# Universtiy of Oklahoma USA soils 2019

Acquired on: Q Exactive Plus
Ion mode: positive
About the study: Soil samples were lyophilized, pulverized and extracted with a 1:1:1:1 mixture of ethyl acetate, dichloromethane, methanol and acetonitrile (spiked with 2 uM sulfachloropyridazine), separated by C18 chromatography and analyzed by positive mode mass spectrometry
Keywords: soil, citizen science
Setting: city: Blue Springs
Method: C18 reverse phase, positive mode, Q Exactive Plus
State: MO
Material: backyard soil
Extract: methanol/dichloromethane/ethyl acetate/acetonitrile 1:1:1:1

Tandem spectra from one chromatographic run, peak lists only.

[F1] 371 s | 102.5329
(56.9655,1.00)
(79.0183,0.39)
(88.0235,0.19)
(70.0130,0.09)

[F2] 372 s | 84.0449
(84.0448,1.00)
(56.0502,0.24)

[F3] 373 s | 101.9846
(56.9655,1.00)
(79.0184,0.49)
(88.0236,0.21)
(70.0131,0.12)

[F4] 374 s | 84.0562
(84.0559,1.00)
(56.0502,0.77)
(55.0550,0.04)
(70.0015,0.04)
(64.9445,0.03)

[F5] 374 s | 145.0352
(122.0193,1.00)
(145.0350,0.22)
(121.9662,0.19)
(97.0079,0.13)
(62.9297,0.08)
(78.9976,0.06)
(60.9871,0.03)
(104.0088,0.03)
(140.0297,0.03)
(70.0713,0.02)
(120.0238,0.02)
(84.9602,0.02)

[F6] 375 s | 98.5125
(56.9655,1.00)
(57.0453,0.04)

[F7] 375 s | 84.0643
(56.0502,1.00)
(68.8863,0.05)
(82.0654,0.04)

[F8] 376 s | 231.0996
(231.0997,1.00)
(84.9601,0.10)
(175.9554,0.07)
(203.0851,0.04)
(184.9603,0.04)
(202.0778,0.03)
(166.9496,0.02)
(198.9715,0.02)
(161.9576,0.02)
(102.9707,0.01)

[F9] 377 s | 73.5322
(56.0502,1.00)
(70.5533,0.29)
(70.5496,0.28)
(57.0342,0.19)
(58.1652,0.16)
(52.0509,0.13)
(56.5000,0.12)

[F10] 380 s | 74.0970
(74.0969,1.00)
(56.0502,0.14)
(57.0342,0.08)
(57.0707,0.01)

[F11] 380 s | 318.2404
(318.2396,1.00)
(180.0789,0.01)
(202.8533,0.01)
(153.1626,0.01)
(63.9401,0.01)
(54.9732,0.01)

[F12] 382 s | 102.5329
(56.9655,1.00)
(79.0184,0.40)
(88.0236,0.20)
(70.0131,0.10)

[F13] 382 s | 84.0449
(84.0448,1.00)
(56.0502,0.18)

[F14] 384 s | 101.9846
(56.9655,1.00)
(79.0184,0.47)
(88.0235,0.24)
(70.0131,0.11)

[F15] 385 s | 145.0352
(122.0193,1.00)
(145.0350,0.25)
(121.9662,0.21)
(97.0079,0.14)
(62.9297,0.08)
(78.9974,0.07)
(104.0086,0.05)
(60.9870,0.04)
(84.9601,0.03)
(103.9557,0.03)
(120.0233,0.02)
(140.0294,0.02)

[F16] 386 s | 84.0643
(56.0502,1.00)
(71.8906,0.11)
(57.8958,0.05)

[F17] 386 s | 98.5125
(56.9655,1.00)
(57.0454,0.05)

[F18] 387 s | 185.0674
(84.9601,1.00)
(91.0546,0.67)
(143.9966,0.16)
(162.0513,0.16)
(102.9703,0.14)
(162.0072,0.13)
(125.9862,0.10)
(56.9654,0.09)
(171.0563,0.07)
(116.9722,0.05)
(153.0459,0.05)
(116.0020,0.04)
(117.9798,0.04)
(114.9564,0.02)
(120.9806,0.02)
(167.0128,0.02)
(92.0580,0.02)

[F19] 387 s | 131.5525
(122.0193,1.00)
(86.0968,0.80)
(99.0036,0.55)
(97.0080,0.13)
(78.9976,0.06)
(104.0091,0.06)
(69.0705,0.02)
(120.0238,0.02)

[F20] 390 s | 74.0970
(74.0969,1.00)
(56.0502,0.16)
(57.0342,0.07)
(70.3814,0.03)
(70.3775,0.02)
(57.0706,0.01)
(50.0066,0.01)

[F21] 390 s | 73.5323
(56.0501,1.00)
(71.7745,0.31)
(57.0343,0.16)
(69.9827,0.15)
(55.7622,0.15)

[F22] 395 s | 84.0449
(84.0448,1.00)
(56.0502,0.19)

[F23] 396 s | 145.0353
(122.0193,1.00)
(121.9662,0.31)
(145.0352,0.27)
(62.9297,0.14)
(97.0079,0.12)
(78.9975,0.07)
(104.0088,0.05)
(103.9558,0.04)
(60.9871,0.04)
(84.9602,0.02)

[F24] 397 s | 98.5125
(56.9655,1.00)
(57.0454,0.04)
(70.0658,0.03)

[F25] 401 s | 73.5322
(56.0502,1.00)
(57.0342,0.43)
(71.7746,0.21)
(71.7779,0.19)
(69.1933,0.16)

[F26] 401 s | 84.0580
(84.0560,1.00)
(56.0502,0.64)

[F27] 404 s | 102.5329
(56.9655,1.00)
(79.0184,0.37)
(88.0236,0.21)
(70.0130,0.11)

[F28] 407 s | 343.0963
(297.0641,1.00)
(253.0744,0.73)
(56.9655,0.67)
(279.0533,0.53)
(149.0485,0.37)
(271.0845,0.32)
(197.0118,0.28)
(302.0687,0.26)
(320.0799,0.24)
(131.0379,0.20)
(276.0900,0.15)
(147.0327,0.14)
(129.0223,0.13)
(235.0639,0.12)
(105.0339,0.11)
(215.0223,0.09)
(181.0170,0.08)
(163.0753,0.08)

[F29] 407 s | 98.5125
(56.9655,1.00)
(57.0454,0.07)
(81.0704,0.02)
(70.0659,0.02)

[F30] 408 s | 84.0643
(56.0502,1.00)

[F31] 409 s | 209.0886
(84.9601,1.00)
(85.9636,0.17)
(102.9704,0.16)
(143.9968,0.16)
(125.9862,0.15)
(144.9999,0.10)
(167.0126,0.09)
(56.9655,0.05)
(57.0706,0.04)
(126.9892,0.03)
(93.0703,0.03)
(120.9808,0.03)
(168.0163,0.03)
(153.1263,0.03)
(111.0805,0.03)
(103.9740,0.03)
(183.0383,0.03)
(109.1011,0.03)

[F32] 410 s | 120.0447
(102.0917,1.00)
(120.0446,0.10)
(74.0603,0.07)
(59.0737,0.06)

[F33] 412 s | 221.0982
(57.0706,1.00)
(90.9770,0.99)
(56.9655,0.72)
(197.0121,0.27)
(149.0483,0.22)
(174.9842,0.16)
(179.0014,0.11)
(186.0349,0.10)
(131.0382,0.10)
(198.0002,0.08)
(147.0325,0.04)
(153.0257,0.04)
(215.0222,0.04)
(130.0097,0.04)
(58.0739,0.04)
(129.0223,0.04)
(144.0210,0.03)
(121.0046,0.03)

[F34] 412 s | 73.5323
(56.0502,1.00)
(71.5909,0.26)
(57.0340,0.16)
(54.8865,0.14)
(51.4450,0.14)
(56.4180,0.13)
(56.6984,0.13)
(69.7627,0.13)

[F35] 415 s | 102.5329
(56.9655,1.00)
(79.0183,0.34)
(88.0236,0.17)
(70.0129,0.13)

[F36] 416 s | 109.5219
(87.0044,1.00)
(77.9991,0.15)
(96.0097,0.12)
(69.0453,0.06)
(86.0069,0.06)
(72.9377,0.05)
(90.9482,0.03)
(98.0141,0.03)
(93.0450,0.02)

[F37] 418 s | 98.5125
(56.9655,1.00)
(57.0454,0.09)
(70.9872,0.05)
(70.0657,0.03)
(81.0452,0.02)

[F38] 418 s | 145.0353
(122.0192,1.00)
(121.9661,0.55)
(62.9297,0.32)
(145.0350,0.27)
(97.0078,0.11)
(103.9557,0.11)
(84.9601,0.06)
(78.9975,0.05)
(60.9873,0.03)
(140.0294,0.03)
(104.0089,0.02)

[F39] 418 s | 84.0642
(56.0501,1.00)

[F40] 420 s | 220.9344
(90.9770,1.00)
(174.9850,0.11)
(57.0705,0.11)
(198.0011,0.09)
(56.9655,0.07)

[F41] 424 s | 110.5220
(87.0044,1.00)
(88.0046,0.21)
(97.0098,0.14)
(77.9993,0.10)
(96.0097,0.10)
(88.0237,0.09)
(56.9655,0.08)
(69.0453,0.07)
(72.9377,0.07)
(99.0144,0.07)
(79.0183,0.05)
(90.9481,0.04)
(60.0451,0.04)

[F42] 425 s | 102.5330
(56.9655,1.00)
(79.0183,0.41)
(88.0237,0.12)
(70.0132,0.08)

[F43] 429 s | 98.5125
(56.9655,1.00)
(70.0656,0.09)
(57.0455,0.04)
(71.0497,0.02)

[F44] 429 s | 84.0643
(56.0502,1.00)
(70.9857,0.06)
(80.9006,0.06)
(67.9778,0.05)

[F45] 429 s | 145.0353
(122.0192,1.00)
(121.9662,0.98)
(62.9297,0.45)
(145.0351,0.29)
(103.9558,0.15)
(97.0083,0.13)
(69.8777,0.08)
(84.9604,0.04)
(120.0241,0.03)
(78.9977,0.02)
(60.9872,0.02)

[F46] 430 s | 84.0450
(84.0448,1.00)
(56.0502,0.22)
(55.9963,0.01)

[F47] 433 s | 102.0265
(56.9655,1.00)
(79.0183,0.46)
(88.0235,0.27)
(70.0131,0.12)
(61.0080,0.02)

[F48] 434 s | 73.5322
(56.0502,1.00)
(57.0343,0.22)
(57.3231,0.16)
(58.1726,0.15)
(58.2458,0.14)
(50.4510,0.14)

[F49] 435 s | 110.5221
(87.0044,1.00)
(88.0045,0.24)
(77.9992,0.15)
(97.0098,0.15)
(96.0096,0.11)
(56.9655,0.09)
(69.0453,0.08)
(99.0139,0.07)
(88.0235,0.07)
(72.9377,0.07)
(90.9480,0.05)
(60.0451,0.04)
(83.0610,0.04)
(79.0184,0.02)

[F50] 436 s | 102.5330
(56.9655,1.00)
(79.0184,0.30)
(88.0235,0.19)
(70.0132,0.10)

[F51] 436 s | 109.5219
(87.0044,1.00)
(77.9992,0.15)
(96.0096,0.13)
(72.9376,0.05)
(69.0454,0.04)
(98.0139,0.04)
(86.0066,0.04)
(90.9480,0.04)
(67.0549,0.03)

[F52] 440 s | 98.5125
(56.9655,1.00)
(57.0455,0.12)
(56.0502,0.05)
(70.0656,0.04)

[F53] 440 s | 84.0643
(56.0502,1.00)

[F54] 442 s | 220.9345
(90.9770,1.00)
(180.1220,0.18)
(174.9843,0.05)
(198.0009,0.04)
(189.1273,0.02)
(56.9653,0.02)

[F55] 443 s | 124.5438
(83.0608,1.00)
(107.0606,0.30)
(84.0559,0.20)
(84.0450,0.12)

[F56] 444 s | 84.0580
(84.0560,1.00)
(56.0502,0.57)
(67.0548,0.03)

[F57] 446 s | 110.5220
(87.0044,1.00)
(88.0046,0.31)
(97.0098,0.20)
(96.0096,0.13)
(77.9992,0.12)
(88.0236,0.10)
(99.0140,0.09)
(56.9655,0.08)
(72.9376,0.08)
(90.9481,0.06)
(69.0453,0.06)
(60.0451,0.05)
(70.0658,0.04)
(93.0451,0.04)
(83.0609,0.02)

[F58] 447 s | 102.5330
(56.9655,1.00)
(79.0184,0.31)
(88.0236,0.17)
(70.0131,0.08)
(59.0607,0.02)

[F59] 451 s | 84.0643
(56.0502,1.00)

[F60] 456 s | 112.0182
(89.0023,1.00)
(98.0075,0.63)
(112.0182,0.22)
(77.0133,0.19)
(56.9655,0.08)
(68.0080,0.06)
(100.0114,0.04)
(59.9308,0.04)
(61.0403,0.04)
(89.0243,0.04)
(101.0104,0.04)
